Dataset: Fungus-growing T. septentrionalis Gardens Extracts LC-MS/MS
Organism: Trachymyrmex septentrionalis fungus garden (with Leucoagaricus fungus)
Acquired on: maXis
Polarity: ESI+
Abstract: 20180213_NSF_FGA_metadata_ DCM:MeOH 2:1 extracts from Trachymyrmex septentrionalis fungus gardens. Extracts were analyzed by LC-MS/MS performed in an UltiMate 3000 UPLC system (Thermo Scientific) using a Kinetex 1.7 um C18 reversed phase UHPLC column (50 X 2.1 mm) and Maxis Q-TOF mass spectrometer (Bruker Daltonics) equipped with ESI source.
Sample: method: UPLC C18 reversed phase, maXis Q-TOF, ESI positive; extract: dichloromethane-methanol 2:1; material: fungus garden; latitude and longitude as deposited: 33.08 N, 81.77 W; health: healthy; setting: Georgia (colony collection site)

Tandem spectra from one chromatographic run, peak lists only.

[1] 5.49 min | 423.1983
strong (>30%): 423.1984
medium (5-30%): 140.0558 194.1275 197.1284 222.1284 248.1310 248.9229 288.8908 331.1962 339.2065

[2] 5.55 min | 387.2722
strong (>30%): 191.1434 387.2744
medium (5-30%): 119.0490 159.0781 171.1199 211.0876 241.1981 277.1107 299.0476 304.1906

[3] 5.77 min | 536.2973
strong (>30%): 102.0533 337.2680
medium (5-30%): 124.0844 133.0619 249.1756 274.0628 325.0249 338.2724 445.1187 450.2950

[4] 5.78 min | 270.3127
strong (>30%): 158.1894 270.3126
weak (<5%): 100.0438 131.0820 149.0631 157.9200 230.0981 237.0769 240.2262 247.1215

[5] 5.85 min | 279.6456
strong (>30%): 112.9874 184.0718
medium (5-30%): 119.0833 136.9282 149.0091 162.9439 163.0141 180.9496 224.1123 228.9754

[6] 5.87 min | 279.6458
strong (>30%): 112.9896 184.0720 192.9524 240.0962
medium (5-30%): 135.1127 149.0082 158.0250 167.0268 172.9500 271.1455

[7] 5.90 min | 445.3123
strong (>30%): 445.3095
medium (5-30%): 131.0321 135.1367 150.1026 162.1227 185.1270 260.0353 269.1498 401.0338 434.1890

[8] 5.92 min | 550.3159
strong (>30%): 337.2717
medium (5-30%): 120.0501 123.0787 135.1148 146.9789 149.1289 175.1505 338.2759 351.6602 352.1861

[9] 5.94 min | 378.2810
strong (>30%): 135.0768
medium (5-30%): 100.1110 101.9516 136.0837 136.1029 149.0618 166.0009 232.0824 279.1770 329.0019

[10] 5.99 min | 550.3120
strong (>30%): 116.0679 337.2705
medium (5-30%): 338.2764
weak (<5%): 99.0780 117.0712 133.0968 134.0792 213.9621 339.2839 378.3033

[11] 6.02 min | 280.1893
strong (>30%): 224.1260 280.1875
medium (5-30%): 109.0873 136.1097 195.0864 225.1302
weak (<5%): 110.0891 137.0903 152.1072 209.1013

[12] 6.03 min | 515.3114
strong (>30%): 104.1045 459.2472
medium (5-30%): 146.9787 313.2713 460.2497 478.3359 479.3324 485.7672 515.3156
weak (<5%): 162.9434

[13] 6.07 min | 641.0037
strong (>30%): 139.1203 189.1095 318.9435 319.2240 326.8855 407.1761 518.3154 552.2565 591.3049 602.0435

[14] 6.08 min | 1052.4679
strong (>30%): 1052.4574
medium (5-30%): 104.1100 370.2518 407.2235 461.2263 521.2620 872.4194 992.4520 993.4593 1049.0394

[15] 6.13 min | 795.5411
strong (>30%): 795.5453
medium (5-30%): 115.0750 219.1213 317.1778 347.1703 475.1140 593.6754 677.1387 724.3188 792.2864

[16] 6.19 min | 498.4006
strong (>30%): 184.0722
medium (5-30%): 203.1237 203.1723 224.1640 237.1533 263.1979 283.1631 314.2793 371.7401 413.0343

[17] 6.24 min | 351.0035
strong (>30%): 161.1409 186.8709 210.9347 227.1282 275.0947 290.9326 295.2006 315.2028 349.2257

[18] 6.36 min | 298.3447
strong (>30%): 298.3418
medium (5-30%): 134.1054 140.9106 147.1205 158.1844 184.2040 186.2186 187.2187 206.9450 285.1671

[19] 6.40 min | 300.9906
strong (>30%): 165.9758 300.9889
medium (5-30%): 133.0971 149.9953 155.0837 166.9808 175.1535 225.0436 298.3373 299.3479

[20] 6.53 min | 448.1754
strong (>30%): 131.0847 404.1832
medium (5-30%): 143.0667 172.0523 209.0858 222.1952 238.1572 406.1790 421.1905 422.2215

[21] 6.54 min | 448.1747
strong (>30%): 404.1826 405.1870
medium (5-30%): 131.0767 184.0831 254.0438 269.1282 285.1823 322.7669 372.9731 441.1923

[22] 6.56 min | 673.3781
strong (>30%): 111.0413 129.0505 155.0658 173.0783 211.1300 229.1412 401.2107 445.2427 673.3793
medium (5-30%): 217.1065

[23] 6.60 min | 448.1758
strong (>30%): 404.1936 448.1797
medium (5-30%): 135.0431 155.0156 157.1019 262.1910 270.1863 288.1936 413.7357 439.0591

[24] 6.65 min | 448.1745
strong (>30%): 173.1322 448.1758
medium (5-30%): 146.0953 185.1280 191.1419 255.2140 287.1990 327.2292 404.1882 405.1859

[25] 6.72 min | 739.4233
strong (>30%): 739.4288
medium (5-30%): 212.1372 599.4981 600.5024
weak (<5%): 123.1157 255.2198 283.2764 588.9987 599.5386 737.5019

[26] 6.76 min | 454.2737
strong (>30%): 239.1401 240.1423
medium (5-30%): 101.0589 133.0607 161.0983 189.0868 213.1653 242.2700 352.1846 371.2091

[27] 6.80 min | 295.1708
strong (>30%): 105.0664 133.0612 134.0701 165.0338
medium (5-30%): 111.1097 118.9381 135.0828 161.0167 164.9944 267.0954

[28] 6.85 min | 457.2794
strong (>30%): 133.0626 134.0703 135.0784 165.0353 277.1607
medium (5-30%): 105.0680 151.0738 167.0500 179.0506 295.1711

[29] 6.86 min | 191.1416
strong (>30%): 175.1101 191.1396
medium (5-30%): 130.9790 131.0818 133.0609 135.0825 136.0855 147.0800 148.0810 161.0946

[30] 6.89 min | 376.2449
strong (>30%): 264.1177 376.2396
medium (5-30%): 111.0647 121.0986 136.1095 204.0928 281.0798 297.2506 316.2205 317.2181

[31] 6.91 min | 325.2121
strong (>30%): 184.2051 186.2227 187.2144 325.2107
medium (5-30%): 186.1957 199.1438 207.0988 267.1704 267.1908

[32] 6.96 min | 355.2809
strong (>30%): 355.2784
medium (5-30%): 95.0857 121.1030 136.1099 163.1453 201.1436 231.0809 245.1045 246.1255 306.0681

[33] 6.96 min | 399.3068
strong (>30%): 399.3086
medium (5-30%): 107.0901 133.0966 184.0749 237.0436 245.1016 309.1272 313.1433 341.1834 359.1833

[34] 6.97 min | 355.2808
strong (>30%): 355.2842
medium (5-30%): 95.0859 114.0875 131.0852 136.1149 149.1483 161.1281 184.9895 263.2474 270.1848

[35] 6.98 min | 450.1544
strong (>30%): 135.0786
medium (5-30%): 107.0439 136.0835 260.0237 316.0818 317.0657 357.1394 394.0863 450.1524
weak (<5%): 107.0582

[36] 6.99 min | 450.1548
strong (>30%): 135.0795 450.1483
medium (5-30%): 133.0979 173.1307 199.1078 250.1342 260.0244 302.0472 316.0793 394.0905

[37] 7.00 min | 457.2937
strong (>30%): 190.1216 457.2905
medium (5-30%): 105.0684 142.0626 162.1254 226.1365 304.1405 317.1369 341.1779 359.1977

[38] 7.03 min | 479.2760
strong (>30%): 371.2216 479.2737
medium (5-30%): 99.1181 325.2129 353.2044 372.2182
weak (<5%): 184.0853 229.0865 281.0780 354.2188

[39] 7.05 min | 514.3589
strong (>30%): 117.0924 175.1330 268.1939 371.2330 389.2478 447.2946 505.3356 511.2090
medium (5-30%): 390.2549 511.3046

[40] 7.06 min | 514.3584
strong (>30%): 117.0853 331.2119 389.2478 447.2964 505.3334
medium (5-30%): 108.0853 175.1312 255.1528 506.3363 511.2046

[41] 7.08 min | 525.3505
strong (>30%): 525.3534
medium (5-30%): 117.0903 389.2534 447.2880 448.2917 523.3498
weak (<5%): 255.1611 299.1643 331.2100 486.2825

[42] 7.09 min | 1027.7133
strong (>30%): 1027.7153
medium (5-30%): 145.0773
weak (<5%): 119.0885 175.1317 196.8769 272.9707 408.2982 637.4268 665.3984 1023.7462

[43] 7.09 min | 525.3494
strong (>30%): 525.3521
medium (5-30%): 389.2488 447.2912
weak (<5%): 99.0772 117.0909 184.0740 313.1924 482.3041 486.3313 522.8498

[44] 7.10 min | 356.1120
strong (>30%): 133.0627 189.1267 322.1249 356.1126
medium (5-30%): 99.0617 161.0961 167.9923 190.1393 300.0467 308.1274

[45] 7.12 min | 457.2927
strong (>30%): 457.2918
medium (5-30%): 95.0889 149.1246 171.1189 200.1110 231.1394 315.2315 345.1789 395.2078 441.7962

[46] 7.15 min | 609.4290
strong (>30%): 307.1970
medium (5-30%): 195.1189 244.1371 271.1314 277.2101 278.1842 308.2088 309.2060 325.2133 326.2134

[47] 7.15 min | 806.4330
strong (>30%): 806.4262
medium (5-30%): 120.9669 207.9963 309.2773 312.1904 507.2651 553.2497 621.4678 686.4025 747.4106

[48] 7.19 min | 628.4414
strong (>30%): 325.2104
medium (5-30%): 326.2166 327.2258
weak (<5%): 152.0585 207.1119 285.1494 343.2236 416.2388 520.8384 592.2957

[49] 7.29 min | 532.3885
strong (>30%): 101.0565 115.0724 117.0915 157.1212 175.1294 309.2344
medium (5-30%): 99.0781 133.0903 176.1310 310.2267

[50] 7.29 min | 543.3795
strong (>30%): 233.1735 331.2083 389.2552 447.2919 505.3397
medium (5-30%): 175.1327 313.1940 390.2516 429.2923 506.3518

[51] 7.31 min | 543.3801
strong (>30%): 175.1334 389.2507 445.2841 447.2946 505.3386
medium (5-30%): 117.0914 197.1104 255.1560 313.1992 371.2351

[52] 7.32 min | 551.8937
strong (>30%): 100.1385 117.0842 123.1188 157.0928 331.2063 340.3153 481.2857 506.3277
medium (5-30%): 416.9859 447.2931

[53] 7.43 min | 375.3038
strong (>30%): 149.1261 181.1010 198.9566 210.1317 235.1429 237.0554 249.1649 250.1633 333.1500
medium (5-30%): 163.1469

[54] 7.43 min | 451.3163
strong (>30%): 451.3161
medium (5-30%): 189.1134 197.1615 449.2953
weak (<5%): 130.0445 170.1098 189.1616 211.1370 259.2508 311.1955

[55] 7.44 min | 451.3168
strong (>30%): 451.3103
medium (5-30%): 117.0622 164.1102 176.1071 203.1762 206.1622 217.1678 259.2512 377.2075 449.2953

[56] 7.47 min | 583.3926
strong (>30%): 583.3909
medium (5-30%): 175.1299 389.2501 447.2852
weak (<5%): 201.0322 215.1454 313.2005 337.2305 448.2934 581.3314

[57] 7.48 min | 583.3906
strong (>30%): 583.3922
medium (5-30%): 117.0896 447.2715
weak (<5%): 157.1219 175.1366 259.2470 389.2523 505.3290 558.0287 563.3928

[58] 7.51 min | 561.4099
strong (>30%): 99.0788 105.0670 117.0902 157.1200 175.1323 239.1416 344.1989
medium (5-30%): 108.0832 234.1833 343.2062

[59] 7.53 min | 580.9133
strong (>30%): 117.0881 175.1321 215.1624 313.1999 331.2076 389.2683 390.2538 447.2885 505.3377 579.3492

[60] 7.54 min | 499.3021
strong (>30%): 499.3026
medium (5-30%): 181.1184 197.0821 208.1270 236.1270 300.1326 330.0623 331.9457 353.2776
weak (<5%): 199.9639

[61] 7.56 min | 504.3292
strong (>30%): 504.3299
medium (5-30%): 117.9580 136.0611 151.0811 163.1115 179.0665 208.1370 236.1305 300.0614 502.3759

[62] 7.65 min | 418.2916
strong (>30%): 418.2889
medium (5-30%): 121.0989 149.1217 161.1262 169.1028 235.9991 254.1567 306.1588 365.0872 372.3227

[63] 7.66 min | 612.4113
strong (>30%): 612.4124
medium (5-30%): 447.2921
weak (<5%): 204.0788 215.1455 221.1523 270.0912 335.1574 381.2718 549.2827 563.3916

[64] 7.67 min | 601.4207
strong (>30%): 117.0886 313.1925 331.2069 389.2501 447.2882 448.3007 505.3326 563.3792
medium (5-30%): 543.3743 561.3550

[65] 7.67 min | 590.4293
strong (>30%): 117.0875 175.1294 216.1388 233.1739 244.1294 253.1609 262.1404 280.1602 470.3213 530.3433

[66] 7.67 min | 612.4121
strong (>30%): 612.4126
medium (5-30%): 447.2901
weak (<5%): 175.1361 273.1907 283.2983 340.2185 390.2537 506.3350 561.3496 610.3668

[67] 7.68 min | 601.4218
strong (>30%): 117.0904 157.1230 175.1324 313.1940 331.2062 371.2373 389.2450 447.2740 505.3358 563.3623

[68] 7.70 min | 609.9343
strong (>30%): 117.0889 175.1309 233.1696 331.2059 389.2437 447.2908 505.3296 506.3372 562.3594 607.3478

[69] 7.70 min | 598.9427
strong (>30%): 117.0882 157.1220 175.1327 313.2005 389.2494 447.2970 505.3319 563.3753
medium (5-30%): 108.0835 135.0869

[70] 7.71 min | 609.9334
strong (>30%): 233.1745 331.2050 389.2451 447.2893 505.3334 607.3441 608.3617
medium (5-30%): 133.0884 563.4015 608.4156

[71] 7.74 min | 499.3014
strong (>30%): 499.3039
medium (5-30%): 335.2159
weak (<5%): 131.0834 159.1139 166.9887 173.0830 173.1070 199.9570 349.2363 437.2175

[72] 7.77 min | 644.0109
strong (>30%): 332.2960
medium (5-30%): 95.0089 192.0711 332.9578 333.2750 412.3469 456.2907 464.3018 642.4447 644.0060

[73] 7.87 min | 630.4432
strong (>30%): 117.0884 175.1305 389.2513 447.2914 448.2924 505.3306 563.3724 621.4191
medium (5-30%): 157.1178 233.1770

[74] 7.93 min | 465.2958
strong (>30%): 357.2394 465.2966
medium (5-30%): 250.1458 358.2384 463.2908
weak (<5%): 190.1179 191.1058 251.1478 355.2184 463.3373

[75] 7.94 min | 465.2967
strong (>30%): 357.2412 465.2954
medium (5-30%): 232.1338 250.1445 251.1516 358.2416 463.2816
weak (<5%): 131.0503 163.1080 191.1000

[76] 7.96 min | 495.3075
strong (>30%): 355.2203 495.3024
medium (5-30%): 105.0795 131.0820 165.0547 171.0661 237.1269 356.2275 434.3675
weak (<5%): 135.1195

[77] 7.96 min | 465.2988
strong (>30%): 191.1062 250.1422 465.2987
medium (5-30%): 149.0939 163.1078 190.1221 232.1333 251.1553 357.2398 463.2687

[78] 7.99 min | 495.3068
strong (>30%): 355.2171 495.3023
medium (5-30%): 109.0925 161.0967 325.2042 356.2168 356.3106 367.8094 373.2717 391.1424

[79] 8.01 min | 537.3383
strong (>30%): 193.0480 195.0564 213.0753 425.2093 477.3138 535.3260 537.3428
medium (5-30%): 377.1926 421.2659 478.3262

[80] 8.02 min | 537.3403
strong (>30%): 213.0762 477.3099 537.3420
medium (5-30%): 97.0615 195.0614 305.1834 311.2934 365.2073 423.1934 535.3219

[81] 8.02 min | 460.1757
strong (>30%): 209.1313 237.1271
medium (5-30%): 222.1047 238.1247 293.1856 294.1908 317.2485 356.1089 357.1093 460.1721

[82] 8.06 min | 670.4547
strong (>30%): 670.4533
medium (5-30%): 622.0230
weak (<5%): 176.1344 331.2105 371.2366 389.2421 447.2928 505.3325 506.3356 575.4883

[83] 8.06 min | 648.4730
strong (>30%): 117.0883 157.1188 175.1325 233.1740 367.2729 568.4139 646.4246
medium (5-30%): 118.0897 291.2197 646.2772

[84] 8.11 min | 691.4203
strong (>30%): 691.4148
medium (5-30%): 137.0925 172.9777 184.0754 191.1401 201.9608 206.1066 230.1534 267.1270 446.1802

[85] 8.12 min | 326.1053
strong (>30%): 166.9837 199.9652 242.2449
medium (5-30%): 165.9750 200.9664 201.9603 241.1470 243.2442 257.2585 324.3199

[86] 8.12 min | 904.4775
strong (>30%): 305.9803
medium (5-30%): 306.9810 307.9818 904.4814
weak (<5%): 289.9809 303.9893 448.1530 599.5042 743.4799 795.3899

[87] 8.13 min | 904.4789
strong (>30%): 305.9793 904.4771
medium (5-30%): 288.9680 306.9884 307.9877 368.1414 511.1792 599.5095 635.4623 902.4764

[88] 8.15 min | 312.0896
strong (>30%): 166.9843 167.9933 199.9644 310.3078
medium (5-30%): 165.9753 168.9937 169.9881 201.9615 312.0916
weak (<5%): 167.9609

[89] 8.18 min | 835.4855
strong (>30%): 835.4836
medium (5-30%): 507.1457 575.5092 576.5196
weak (<5%): 116.0705 237.1579 600.3407 636.4402 749.4108 832.5099

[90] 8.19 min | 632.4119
strong (>30%): 632.4100
medium (5-30%): 207.1333 211.0979 262.1414 293.1667 308.1512 309.1396 460.2676 572.3919 573.3979

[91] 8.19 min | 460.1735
strong (>30%): 189.1238 237.1230
medium (5-30%): 138.9645 174.9984 235.0912 404.0588 404.1068 405.1143 406.1154 407.0964

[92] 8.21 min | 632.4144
strong (>30%): 572.3932 632.4105
medium (5-30%): 211.0897 216.0994 293.1702 308.1461 386.2446 460.2599 520.2863 573.3769

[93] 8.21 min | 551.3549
strong (>30%): 183.0647 549.3379 551.3623
medium (5-30%): 121.0648 167.0706 205.0537 377.1921 438.2242 440.2440 489.3224

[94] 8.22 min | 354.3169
strong (>30%): 97.0455 111.0591 228.0457
medium (5-30%): 95.0284 109.0393 118.0734 208.1987 229.0516 268.0905 313.2855

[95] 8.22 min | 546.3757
strong (>30%): 183.0627 546.3770
medium (5-30%): 137.0545 201.0723 377.1990 432.2417 434.2607 436.2627 489.3123 544.3583

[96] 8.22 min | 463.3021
strong (>30%): 141.0495 353.1907 463.2981
medium (5-30%): 142.0546 195.0175 232.1207 237.1196 351.1777 356.1888 445.3195

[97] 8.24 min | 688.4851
strong (>30%): 117.0852 175.1329 233.1747 331.2048 389.2469 447.2940 505.3365 563.3793 621.4206 679.4590

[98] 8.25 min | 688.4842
strong (>30%): 117.0883 175.1304 233.1716 389.2492 447.2962 448.2967 505.3331 563.3766 621.4179 679.4647

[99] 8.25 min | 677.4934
strong (>30%): 99.0789 115.0749 117.0890 157.1210 175.1315 233.1705 674.4617 675.4656
medium (5-30%): 234.1721 618.4115

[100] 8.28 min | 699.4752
strong (>30%): 699.4728
medium (5-30%): 176.1323 184.0699
weak (<5%): 115.0730 173.0790 186.1207 447.2877 505.3296 561.4780 563.3865
